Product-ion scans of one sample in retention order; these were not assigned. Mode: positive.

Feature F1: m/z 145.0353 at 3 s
122.019	100
121.966	12
84.960	10
97.008	5
126.956	5

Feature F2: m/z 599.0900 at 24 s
335.006	100
216.978	75
467.049	19
198.968	5

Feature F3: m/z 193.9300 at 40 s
135.044	100
188.925	47
193.930	39
58.066	32
170.914	25

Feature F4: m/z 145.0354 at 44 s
122.019	100
121.966	19
72.081	12
84.960	11
97.008	6
104.009	5
126.956	4

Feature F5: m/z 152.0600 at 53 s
152.057	100
111.968	23
92.900	7
70.942	6
129.980	6
112.996	4
133.927	3
89.907	3
64.936	3
77.911	3
79.055	3

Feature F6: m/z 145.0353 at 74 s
122.019	100
121.966	13
84.960	10
97.008	5
72.081	4

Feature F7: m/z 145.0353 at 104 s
122.019	100
84.960	11
121.966	10
97.008	5

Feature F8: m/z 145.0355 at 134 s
122.019	100
121.966	15
84.960	13
97.007	6
104.009	4

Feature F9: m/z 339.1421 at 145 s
339.141	100
295.116	10
70.066	10
144.944	6
271.906	6
68.091	5
57.936	5

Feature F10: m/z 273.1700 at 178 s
273.167	100
232.928	26
120.081	12
263.756	7
206.836	7
93.070	7
256.264	7

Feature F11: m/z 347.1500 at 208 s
347.147	100
329.137	25
136.063	7
98.097	5
272.825	5
272.162	5
64.097	4

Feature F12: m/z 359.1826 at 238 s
359.183	100
179.014	8
316.758	8
295.288	8
177.109	7
121.953	6
59.938	5

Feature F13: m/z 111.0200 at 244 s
88.004	100
97.010	29
89.002	21
87.004	14
70.942	13
70.958	7
98.007	6
88.952	4
77.999	4

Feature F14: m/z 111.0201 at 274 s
88.004	100
97.010	34
89.002	21
87.004	10
70.958	9
70.942	8
98.007	7

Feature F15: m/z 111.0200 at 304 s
88.004	100
97.010	31
89.002	24
87.004	17
98.007	7
70.958	7
70.942	7

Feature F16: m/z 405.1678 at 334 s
405.169	100
153.875	3
189.924	3
106.083	3

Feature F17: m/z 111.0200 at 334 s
88.004	100
97.010	33
89.002	22
87.004	16
98.007	8
70.942	5
70.958	5
78.999	4
77.999	4

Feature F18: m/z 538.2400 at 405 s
271.983	100
215.957	65
213.941	25
228.941	9
538.245	6
185.946	5
269.967	5
213.958	4

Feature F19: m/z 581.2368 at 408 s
273.978	100
271.938	65
217.952	56
268.975	42
215.912	32
341.307	32
212.948	28
195.945	26
215.937	24
184.073	22
271.983	21
215.956	18
155.010	14
479.208	12
213.956	11
237.956	11
339.289	11
203.912	9

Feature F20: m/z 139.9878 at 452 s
116.972	100
57.935	19
98.961	10
74.097	8
139.988	5

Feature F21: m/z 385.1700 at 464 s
385.168	100
189.006	89
174.990	44
140.985	36
211.026	27
170.995	27
143.000	25
185.011	22
167.000	20
237.042	18
203.021	18
209.012	18
197.011	17
131.000	17
223.027	16
155.000	15
177.021	15
201.006	15

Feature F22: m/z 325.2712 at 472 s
325.271	100
261.895	15
186.815	8
251.779	7
289.729	7
147.104	6
123.147	6
56.029	5

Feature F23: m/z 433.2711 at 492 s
169.026	100
113.000	51
329.177	24
95.086	5
168.142	4
356.981	4

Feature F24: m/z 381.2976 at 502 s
381.296	100
189.005	30
174.990	25
191.001	13
199.027	10
187.005	8
248.893	7
340.185	7
178.042	7
155.835	6
194.227	6
135.910	6
79.940	6
149.151	6
150.866	6
266.017	6
150.083	5

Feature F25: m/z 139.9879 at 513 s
116.972	100
57.935	18
74.097	12
98.961	10
139.988	6

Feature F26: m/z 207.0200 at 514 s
115.964	100
133.975	22
184.002	11
165.991	7

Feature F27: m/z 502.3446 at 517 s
264.269	100
401.225	47
457.287	15
254.241	9
346.164	9
188.987	7
75.975	6

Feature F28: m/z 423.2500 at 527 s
189.006	100
174.990	88
359.210	85
173.011	68
341.199	64
158.995	46
177.006	45
145.016	36
185.011	34
170.995	30
203.022	29
116.972	29
181.053	27
116.985	27
377.220	26
199.026	26
187.027	25
195.068	20

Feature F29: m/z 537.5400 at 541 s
282.279	100
281.295	32
299.305	29
496.300	9
283.284	7
176.916	6
122.080	6
146.829	5

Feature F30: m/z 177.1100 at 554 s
177.114	100
153.937	24
135.927	9
136.087	8
149.107	6
88.022	6
137.095	5
119.049	5

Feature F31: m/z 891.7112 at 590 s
264.269	100
317.209	41
265.272	33
509.811	9
394.201	8
107.959	8
71.086	8
448.548	8
97.072	7
203.816	7
166.066	7
61.911	6
93.927	6
58.965	6

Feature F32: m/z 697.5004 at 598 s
697.503	100
357.204	49
57.070	11
327.151	8
357.165	7
213.789	6
81.035	6
63.082	5

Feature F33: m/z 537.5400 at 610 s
282.279	100
281.296	33
299.307	27
283.281	6

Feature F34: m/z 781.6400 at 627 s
264.269	100
262.253	34
265.271	19
263.255	8
252.268	6
95.086	5
83.085	5
81.070	5

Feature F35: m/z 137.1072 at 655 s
137.107	100
91.914	4

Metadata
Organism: Mus musculus
Mass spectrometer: Q Exactive
Preparation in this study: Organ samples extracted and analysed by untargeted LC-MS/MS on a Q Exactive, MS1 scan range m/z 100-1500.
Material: brain
Sex: female
Data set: ABX 3D Mouse Plates 22-28
Repository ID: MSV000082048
